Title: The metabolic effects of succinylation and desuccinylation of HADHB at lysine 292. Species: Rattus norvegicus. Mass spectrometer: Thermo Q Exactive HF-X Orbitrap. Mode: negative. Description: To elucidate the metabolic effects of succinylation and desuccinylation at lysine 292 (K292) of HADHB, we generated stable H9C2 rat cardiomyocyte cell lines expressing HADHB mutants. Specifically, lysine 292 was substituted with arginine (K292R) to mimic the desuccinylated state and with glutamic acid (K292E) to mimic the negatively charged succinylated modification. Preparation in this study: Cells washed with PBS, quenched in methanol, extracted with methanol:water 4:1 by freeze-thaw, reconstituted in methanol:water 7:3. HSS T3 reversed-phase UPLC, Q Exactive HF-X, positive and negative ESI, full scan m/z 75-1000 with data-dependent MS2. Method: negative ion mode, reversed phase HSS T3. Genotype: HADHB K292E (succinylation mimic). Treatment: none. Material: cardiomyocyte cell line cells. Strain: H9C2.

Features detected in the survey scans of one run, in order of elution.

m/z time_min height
796.5354 6.24 6.0e5
310.2824 6.24 5.4e5
339.2180 6.24 5.2e5
313.0781 6.24 5.2e5
78.9580 6.25 3.8e6
776.5615 6.25 2.5e6
291.1234 6.25 7.8e5
91.0210 6.25 6.4e5
343.2476 6.25 6.2e5
619.2855 6.25 5.8e5
389.2897 6.25 5.3e5
169.1223 6.27 4.4e6
283.1909 6.27 2.8e6
301.1592 6.27 2.3e6
200.0107 6.27 2.1e6
601.3218 6.27 1.1e6
210.0759 6.27 7.2e5
202.0085 6.27 7.0e5
485.6817 6.27 7.0e5
257.1215 6.27 5.5e5
144.0656 6.27 5.5e5
310.1736 6.27 5.5e5
254.1479 6.27 4.8e5
247.1326 6.28 4.7e6
247.1700 6.28 2.6e6
253.0746 6.28 1.1e6
297.1015 6.28 8.7e5
152.0013 6.28 8.0e5
291.1593 6.28 7.7e5
127.0753 6.28 6.0e5
235.1327 6.28 5.5e5
87.8402 6.28 4.5e5
366.2663 6.28 4.3e5
456.3354 6.29 4.9e6
223.1331 6.29 2.5e6
493.3040 6.29 9.6e5
807.6185 6.29 8.5e5
141.0910 6.29 7.2e5
826.5983 6.29 7.0e5
279.0907 6.29 7.0e5
374.0448 6.29 6.8e5
257.2385 6.29 4.5e5
211.0352 6.30 4.6e6
251.1643 6.30 4.0e6
243.1954 6.30 3.6e6
309.1706 6.30 3.4e6
394.3045 6.30 2.5e6
496.2688 6.30 1.6e6
209.1180 6.30 1.1e6
279.1592 6.30 1.0e6
771.5110 6.30 7.0e5
795.5468 6.30 7.0e5
282.2514 6.30 5.5e5
343.2127 6.32 2.9e6
737.5382 6.32 2.6e6
467.0640 6.32 1.5e6
299.1855 6.32 1.5e6
744.5522 6.32 1.4e6
269.1389 6.32 1.0e6
779.5679 6.32 9.2e5
152.0341 6.32 9.1e5
277.1451 6.32 7.3e5
850.5926 6.32 6.1e5
775.6107 6.32 5.0e5
247.0972 6.33 2.1e6
417.3212 6.33 6.6e5
580.3579 6.33 4.8e5
868.6100 6.34 3.3e6
842.5955 6.34 2.9e6
429.1917 6.34 2.1e6
201.1483 6.34 1.9e6
375.0232 6.34 1.9e6
219.1022 6.34 1.3e6
111.0803 6.34 1.2e6
467.1663 6.34 1.2e6
144.9905 6.34 1.0e6
492.3456 6.34 9.6e5
739.5286 6.34 9.2e5
281.1753 6.34 5.9e5
424.2476 6.35 3.6e6
139.0392 6.35 3.5e6
789.6075 6.35 3.2e6
217.0865 6.35 1.7e6
378.2413 6.35 1.3e6
870.6203 6.35 9.8e5
481.3113 6.35 9.5e5
142.0498 6.35 9.4e5
886.5550 6.35 8.9e5
892.6077 6.35 8.9e5
188.9508 6.35 7.9e5
193.1231 6.37 1.6e6
787.5974 6.37 1.1e6
205.0476 6.37 9.9e5
857.5189 6.37 9.6e5
263.1649 6.37 9.4e5
357.0134 6.37 9.4e5
779.5562 6.37 9.2e5
129.0374 6.37 9.2e5
220.1627 6.38 5.3e6
271.1912 6.38 4.8e6
